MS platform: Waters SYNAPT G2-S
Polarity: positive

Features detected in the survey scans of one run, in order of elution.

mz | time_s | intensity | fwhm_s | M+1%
183.114 | 118 | 3.7e2 | 1 | -
134.943 | 119 | 2.8e2 | 1 | -
170.979 | 119 | 2.8e2 | 7 | -
96.961 | 120 | 5.5e2 | 5 | -
102.014 | 120 | 2.8e2 | 1 | -
171.151 | 120 | 2.6e2 | 1 | -
214.920 | 121 | 3.1e2 | 2 | -
195.915 | 121 | 2.3e2 | 1 | -
194.120 | 122 | 3.3e2 | 4 | -
139.989 | 124 | 2.9e2 | 2 | -
149.026 | 125 | 3.9e2 | 1 | -
191.943 | 125 | 3.7e2 | 3 | -
96.962 | 127 | 4.5e2 | 1 | -
193.932 | 128 | 3.4e2 | 2 | -
156.044 | 128 | 2.7e2 | 4 | -
230.893 | 128 | 3.4e2 | 1 | -
137.966 | 128 | 2.9e2 | 2 | -
219.059 | 128 | 2.7e2 | 2 | -
98.962 | 129 | 3.7e2 | 4 | -
197.131 | 129 | 2.4e2 | 1 | -
171.151 | 129 | 3.3e2 | 2 | -
139.989 | 129 | 2.6e2 | 2 | -
194.120 | 129 | 2.5e2 | 2 | -
192.163 | 130 | 3.0e2 | 2 | -
134.944 | 130 | 2.4e2 | 1 | -
149.025 | 131 | 3.2e2 | 3 | -
295.091 | 131 | 2.5e2 | 2 | -
136.933 | 132 | 3.5e2 | 3 | -
171.152 | 133 | 3.8e2 | 3 | -
194.121 | 133 | 2.9e2 | 1 | -
413.274 | 134 | 2.8e2 | 1 | -
429.245 | 134 | 2.3e2 | 2 | -
301.077 | 134 | 3.1e2 | 1 | -
193.932 | 134 | 2.6e2 | 3 | -
284.242 | 134 | 2.3e2 | 3 | -
246.866 | 136 | 2.4e2 | 4 | -
170.980 | 136 | 3.8e2 | 1 | -
192.160 | 136 | 3.0e2 | 3 | -
183.116 | 137 | 3.1e2 | 5 | -
100.957 | 138 | 2.8e2 | 1 | -
